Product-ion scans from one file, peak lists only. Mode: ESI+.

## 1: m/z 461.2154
73.0470 [124] 75.0264 [52] 189.0878 [109] 204.1113 [26] 228.1113 [26] 241.1192 [94] 242.1258 [48] 371.1639 [28]
445.1841 [917] 446.1855 [272] 447.1827 [139] 448.1828 [27] 459.1990 [32] 461.2154 [1000]

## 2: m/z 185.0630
73.0469 [340] 95.0129 [975] 96.0162 [49] 125.0419 [128] 169.0317 [1000] 170.0338 [96] 171.0295 [25] 185.0630 [553]

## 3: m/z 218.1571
57.0700 [54] 72.0445 [215] 73.0470 [85] 100.1128 [23] 128.1071 [154] 131.1177 [23] 144.1199 [27] 146.0631 [49]
162.0943 [26] 188.1100 [109] 202.1259 [1000] 203.1284 [116] 204.1246 [28] 216.1410 [50] 218.1571 [547]

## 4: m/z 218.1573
57.0700 [69] 58.0649 [27] 72.0444 [70] 73.0468 [87] 100.1119 [25] 128.1070 [244] 130.1047 [71] 174.0946 [152]
174.1674 [20] 202.1259 [1000] 203.1279 [120] 204.1237 [28] 216.1416 [73] 218.1573 [606]

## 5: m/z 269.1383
73.0469 [497] 74.0477 [23] 253.1077 [1000] 254.1094 [181] 255.1060 [58] 267.1230 [40] 269.1383 [393]

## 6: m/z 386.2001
59.0312 [39] 73.0468 [431] 74.0474 [37] 103.0573 [113] 106.0655 [22] 136.0755 [50] 147.0658 [1000] 148.0665 [128]
149.0448 [23] 149.0625 [85] 150.0522 [22] 163.0971 [57] 192.0838 [23] 208.0788 [29] 208.1139 [43] 210.0938 [29]
222.1305 [110] 224.1097 [52] 226.1258 [21] 280.1181 [103] 295.1417 [172] 296.1493 [460] 297.1508 [101] 298.1497 [32]
370.1688 [500] 371.1704 [151] 372.1673 [61] 386.2001 [325]

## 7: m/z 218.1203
86.0601 [1000] 87.0635 [46] 128.0706 [73] 159.0835 [23] 202.0894 [58] 218.1203 [35]

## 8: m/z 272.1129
73.0468 [370] 75.0262 [79] 89.0419 [25] 91.0573 [21] 103.0575 [105] 117.0367 [58] 129.0730 [54] 133.0679 [35]
142.0684 [68] 147.0656 [107] 157.0680 [78] 160.0789 [301] 161.0805 [27] 163.0966 [36] 174.0947 [195] 175.0964 [20]
189.0764 [1000] 190.0775 [136] 191.0735 [79] 205.1075 [499] 206.1091 [71] 207.1046 [33] 217.1073 [55] 234.0975 [33]
248.1132 [25]

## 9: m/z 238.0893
222.0583 [1000] 223.0602 [125] 224.0566 [29] 238.0893 [229]

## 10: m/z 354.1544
73.0468 [49] 91.0543 [1000] 92.0580 [70] 102.0734 [30] 119.0856 [79] 131.0854 [31] 192.1200 [21] 236.1100 [34]
246.0977 [55] 264.1052 [28] 338.1235 [31] 354.1544 [21]

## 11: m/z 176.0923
88.0577 [23] 92.9923 [458] 93.9930 [25] 94.9894 [164] 112.9376 [1000] 113.9376 [46] 114.9346 [658] 115.9339 [30]
116.9316 [109] 119.0082 [22] 146.0816 [155] 160.0973 [22] 176.0923 [88]

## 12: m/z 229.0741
73.0468 [203] 77.0216 [30] 103.0574 [507] 104.0586 [34] 111.1168 [22] 118.0748 [38] 140.0317 [1000] 141.0352 [31]
214.0505 [81]

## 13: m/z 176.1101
58.0651 [1000] 59.0685 [33] 75.0261 [23] 86.0964 [54] 103.0210 [30] 114.0913 [32] 158.0994 [34] 160.0789 [333]
161.0806 [29] 174.0944 [99] 176.1102 [675]

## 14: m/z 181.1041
73.0468 [115] 165.0730 [715] 166.0756 [84] 167.0702 [21] 179.0889 [96] 181.1041 [1000]

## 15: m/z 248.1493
58.0651 [181] 73.0468 [119] 75.0261 [36] 86.0602 [26] 86.0962 [49] 130.1045 [1000] 131.1065 [82] 132.1015 [32]
147.0655 [59] 158.0995 [579] 159.1015 [56] 160.0789 [52] 160.0964 [20] 176.1102 [53] 204.1234 [398] 205.1244 [58]
206.1206 [23] 232.1183 [469] 233.1196 [76] 234.1156 [30] 246.1337 [70] 248.1493 [211]

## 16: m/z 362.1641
69.0335 [24] 73.0469 [370] 75.0262 [387] 80.0497 [45] 91.0576 [83] 103.0576 [28] 108.0448 [59] 117.0369 [26]
131.0764 [1000] 132.0784 [74] 170.1000 [252] 171.1018 [25] 198.0947 [159] 204.0999 [44] 272.1136 [72] 288.1451 [278]
289.1464 [53] 362.1641 [280]

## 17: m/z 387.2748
55.0542 [41] 57.0699 [53] 69.0699 [44] 71.0854 [50] 73.0468 [1000] 74.0475 [40] 75.0261 [170] 81.0699 [32]
83.0855 [56] 95.0856 [57] 97.1012 [70] 109.1010 [49] 111.1170 [40] 117.0366 [45] 147.0656 [289] 148.0666 [36]
189.1123 [42] 207.1742 [59] 209.1898 [41] 233.1023 [139] 257.2294 [198] 258.2319 [36] 297.2245 [136] 299.2400 [352]
300.2429 [59] 373.2591 [246] 374.2609 [65] 387.2748 [83]

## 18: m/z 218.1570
57.0698 [65] 58.0651 [27] 72.0443 [86] 73.0469 [121] 100.1120 [26] 128.1069 [242] 130.1041 [70] 174.0944 [147]
202.1257 [1000] 203.1281 [107] 204.1232 [31] 216.1417 [67] 218.1570 [593]

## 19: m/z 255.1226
73.0468 [780] 74.0480 [38] 75.0436 [24] 167.0518 [20] 239.0918 [1000] 240.0936 [177] 241.0901 [55] 255.1226 [487]

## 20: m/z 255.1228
73.0468 [129] 167.0524 [44] 239.0919 [881] 240.0937 [150] 241.0899 [51] 255.1228 [1000]

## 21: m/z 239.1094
107.0491 [94] 135.0804 [20] 179.0887 [1000] 180.0907 [128] 181.0860 [37] 207.1199 [117] 219.1198 [48] 223.0786 [187]
224.0807 [27] 239.1094 [123]

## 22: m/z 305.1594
69.0699 [25] 73.0468 [117] 75.0260 [74] 97.0647 [48] 125.0597 [880] 126.0629 [57] 155.0885 [115] 171.1198 [50]
173.0992 [26] 199.0784 [24] 215.1098 [1000] 216.1122 [128] 217.1083 [29] 289.1286 [250] 290.1303 [48]

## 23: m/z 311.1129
73.0468 [158] 75.0259 [36] 105.0333 [44] 133.0643 [24] 147.0655 [120] 149.0231 [248] 150.0264 [21] 221.0628 [1000]
222.0653 [137] 223.0615 [28] 295.0815 [266] 296.0833 [54]

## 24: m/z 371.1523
73.0468 [1000] 74.0474 [45] 75.0259 [54] 193.0318 [177] 194.0337 [23] 239.0916 [51] 267.1225 [41] 281.1023 [99]
282.1034 [21] 327.1624 [71] 355.1214 [601] 356.1232 [153] 357.1199 [59] 371.1523 [280]

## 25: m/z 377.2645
59.0310 [26] 73.0468 [117] 174.1127 [1000] 175.1141 [138] 176.1100 [57] 200.1283 [49] 214.1439 [64] 361.2339 [389]
362.2352 [126] 363.2323 [56]

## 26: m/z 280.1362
60.0444 [49] 73.0469 [43] 75.0261 [25] 120.0807 [269] 121.0842 [24] 148.1120 [31] 162.0913 [1000] 163.0947 [95]
190.0863 [384] 190.1221 [78] 191.0896 [41] 202.1225 [20] 205.0677 [23] 220.0912 [30] 238.1257 [45] 264.1050 [111]
280.1362 [174]

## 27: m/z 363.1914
73.0467 [37] 144.0807 [1000] 145.0849 [98] 172.1119 [75] 218.1024 [43] 274.1255 [36] 319.1651 [22] 347.1602 [65]
363.1914 [59]

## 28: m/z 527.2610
59.0312 [31] 73.0467 [529] 74.0468 [25] 75.0259 [72] 86.0418 [43] 100.0576 [48] 102.0733 [108] 147.0655 [34]
174.1128 [1000] 175.1137 [130] 176.0918 [36] 176.1096 [89] 179.0882 [103] 203.1024 [32] 308.1254 [105] 309.1293 [25]
439.1889 [27] 455.2213 [36] 482.2062 [22] 498.2374 [20] 511.2295 [739] 512.2309 [274] 513.2286 [115] 514.2290 [30]
527.2610 [585]

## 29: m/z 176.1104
58.0653 [1000] 59.0686 [33] 86.0965 [66] 103.0213 [91] 147.0838 [79] 160.0791 [240] 161.0809 [21] 174.0948 [95]
176.1104 [453]

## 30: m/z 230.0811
56.0498 [22] 56.0616 [37] 58.0652 [146] 59.0686 [24] 73.0470 [238] 75.0262 [57] 77.0219 [37] 86.0604 [24]
103.0575 [529] 104.0586 [43] 114.0917 [31] 117.0731 [199] 128.0320 [33] 130.0684 [25] 140.0320 [1000] 141.0351 [36]
154.0476 [88] 178.1079 [23] 184.0401 [87] 214.0509 [21]

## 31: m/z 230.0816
57.0700 [22] 73.0470 [227] 104.0592 [36] 130.0683 [24] 140.0320 [1000] 141.0350 [22] 147.0838 [106] 160.0789 [55]
174.0946 [113] 176.1104 [567] 177.1120 [38] 184.0402 [89] 214.0508 [74]

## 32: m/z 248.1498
58.0652 [85] 73.0468 [73] 86.0965 [49] 130.1048 [1000] 131.1066 [83] 132.1018 [30] 147.0657 [37] 158.0998 [420]
159.1014 [43] 160.0966 [25] 175.0606 [50] 191.0919 [136] 204.1236 [308] 205.1248 [44] 232.1186 [223] 233.1200 [33]
246.1342 [60] 248.1498 [96]

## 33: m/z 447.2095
59.0493 [35] 73.0468 [1000] 74.0454 [66] 75.0262 [162] 99.0374 [43] 100.0214 [191] 100.0580 [51] 116.0526 [250]
117.0493 [67] 146.0820 [39] 147.0658 [115] 155.0279 [36] 171.0586 [52] 187.1085 [80] 188.0917 [99] 189.0877 [104]
201.0876 [157] 243.0979 [318] 244.1002 [60] 245.0950 [45] 261.1270 [161] 262.1267 [38] 277.1577 [75] 316.1329 [93]
431.1779 [208] 432.1786 [73] 433.1752 [34] 447.2095 [105]

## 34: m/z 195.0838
73.0469 [605] 74.0478 [28] 75.0437 [22] 105.0336 [951] 106.0370 [66] 179.0525 [1000] 180.0547 [115] 181.0506 [25]
195.0838 [233]

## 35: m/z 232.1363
68.0496 [212] 70.0650 [48] 73.0469 [196] 75.0260 [48] 87.0442 [29] 89.0418 [148] 100.0755 [90] 101.0599 [101]
110.0601 [69] 112.0757 [103] 114.0918 [21] 128.0704 [28] 142.0863 [1000] 143.0895 [75] 156.1010 [23] 159.0835 [304]
160.0856 [29] 174.0952 [21] 175.0782 [72] 184.0788 [38] 200.1102 [671] 201.1155 [133] 202.1071 [39] 216.1050 [151]
232.1363 [253]

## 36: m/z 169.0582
56.0495 [106] 56.0621 [28] 57.0699 [51] 58.0730 [25] 68.9946 [22] 71.0600 [22] 71.0857 [22] 72.0810 [33]
73.0469 [21] 96.0055 [25] 98.0960 [37] 99.0555 [28] 100.1125 [26] 112.1126 [20] 114.0163 [25] 124.0367 [55]
155.1178 [1000] 156.1213 [74] 169.0582 [369]

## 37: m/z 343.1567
73.0468 [260] 239.0554 [262] 240.0567 [41] 327.1263 [1000] 328.1279 [256] 329.1248 [99] 343.1567 [247]

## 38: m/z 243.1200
73.0468 [467] 74.0475 [25] 75.0436 [19] 171.0802 [19] 211.0571 [34] 227.0887 [570] 228.0910 [97] 229.0873 [18]
243.1200 [1000]

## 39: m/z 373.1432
75.0262 [64] 100.0211 [22] 147.0653 [20] 229.0644 [29] 254.0899 [118] 255.0926 [24] 357.1117 [940] 358.1127 [260]
359.1105 [116] 360.1103 [25] 373.1432 [1000]

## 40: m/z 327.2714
55.0542 [58] 57.0699 [150] 69.0698 [66] 71.0855 [124] 73.0469 [472] 75.0261 [214] 81.0699 [44] 83.0856 [88]
85.1012 [81] 95.0856 [60] 97.1012 [76] 109.1012 [51] 111.1169 [46] 117.0367 [620] 118.0382 [40] 123.1169 [42]
129.0367 [130] 132.0601 [34] 145.0681 [74] 173.0995 [40] 187.1148 [32] 201.1305 [34] 237.2213 [102] 239.2369 [246]
240.2401 [41] 313.2557 [785] 314.2581 [160] 327.2714 [1000]

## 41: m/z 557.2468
73.0469 [839] 75.0260 [120] 103.0573 [153] 116.0288 [41] 117.0365 [64] 129.0731 [104] 147.0658 [117] 169.0676 [64]
193.0539 [132] 209.0854 [674] 210.0870 [77] 217.1073 [169] 219.0866 [87] 230.1151 [172] 237.0797 [54] 237.1166 [288]
243.0869 [45] 245.1023 [49] 249.1165 [48] 259.1179 [334] 260.1198 [62] 281.1245 [116] 323.1355 [64] 541.2155 [1000]
542.2168 [392] 543.2149 [166] 544.2144 [49] 557.2468 [890]

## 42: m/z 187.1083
57.0699 [25] 144.1204 [87] 158.1360 [158] 171.0770 [1000] 172.0780 [122] 172.1516 [24] 173.0743 [33] 174.1672 [30]
187.1083 [598]

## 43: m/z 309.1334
59.0312 [26] 73.0468 [1000] 74.0476 [37] 75.0260 [117] 147.0657 [247] 148.0663 [22] 149.0438 [35] 179.0887 [584]
180.0910 [73] 191.0887 [32] 193.1041 [25] 265.1253 [45] 281.1389 [365] 282.1406 [73] 283.1370 [22] 293.1019 [21]
309.1334 [404]

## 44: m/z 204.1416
72.0444 [37] 73.0469 [97] 114.0914 [237] 130.1047 [35] 174.0946 [80] 188.1103 [1000] 189.1125 [106] 190.1079 [27]
202.1258 [43] 204.1416 [513]

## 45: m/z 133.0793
58.0652 [27] 61.0397 [43] 73.0470 [74] 74.0421 [191] 75.0261 [32] 115.0686 [24] 116.0528 [94] 117.0480 [1000]
118.0487 [60] 119.0449 [31] 133.0793 [227]

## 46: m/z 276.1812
73.0468 [184] 75.0261 [55] 86.0964 [230] 114.1275 [36] 147.0836 [213] 148.0853 [21] 158.1360 [1000] 159.0832 [38]
159.1384 [108] 160.1337 [32] 170.0997 [74] 184.1151 [21] 186.1310 [306] 187.1334 [39] 188.1101 [43] 191.0919 [59]
204.1415 [32] 214.1622 [65] 218.1024 [114] 226.1618 [21] 232.1548 [371] 233.1562 [67] 234.1528 [25] 260.1500 [666]
261.1512 [117] 262.1476 [42] 274.1651 [63] 276.1812 [447]

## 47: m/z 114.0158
54.0468 [70] 56.0495 [732] 56.0621 [1000] 57.0698 [664] 58.0651 [303] 58.0731 [75] 68.0488 [58] 68.9949 [224]
70.0648 [108] 71.0494 [62] 71.0609 [250] 72.0811 [287] 73.0471 [125] 73.0650 [135] 74.0608 [98] 75.0260 [70]
83.0854 [78] 84.0804 [100] 86.0968 [117] 96.0057 [243] 97.0753 [79] 98.0966 [378] 99.0550 [392] 99.0928 [118]
100.1126 [271] 111.1040 [133] 112.1123 [122] 114.0158 [222]

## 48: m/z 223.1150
73.0468 [46] 75.0261 [37] 91.0544 [38] 104.0621 [93] 105.0699 [1000] 106.0733 [78] 119.0859 [106] 133.0648 [312]
133.1008 [84] 134.0681 [28] 173.0961 [70] 207.0837 [388] 208.0861 [51] 223.1150 [145]

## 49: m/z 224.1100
73.0468 [45] 105.0731 [34] 120.0444 [335] 121.0475 [25] 148.0757 [52] 192.0840 [1000] 193.0868 [129] 194.0816 [41]
208.0789 [335] 209.0809 [42] 224.1100 [820]

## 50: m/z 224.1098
73.0468 [173] 75.0260 [27] 104.0492 [22] 105.0573 [32] 106.0648 [23] 134.0600 [1000] 135.0634 [76] 162.0914 [31]
180.1204 [110] 208.0789 [381] 208.1514 [50] 209.0810 [48] 222.0946 [27] 224.1098 [429]

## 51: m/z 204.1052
54.0339 [37] 55.0179 [93] 55.0543 [69] 56.0496 [25] 73.0469 [809] 74.0475 [46] 75.0261 [99] 82.0288 [543]
83.0321 [25] 84.0445 [43] 84.0808 [43] 85.0523 [23] 86.0601 [90] 89.0419 [170] 91.0576 [108] 100.0394 [49]
113.0472 [79] 114.0551 [1000] 115.0585 [47] 154.0682 [75] 156.0477 [565] 157.0497 [53] 158.0450 [22] 172.0791 [232]
173.0839 [36] 188.0738 [39] 204.1052 [44]
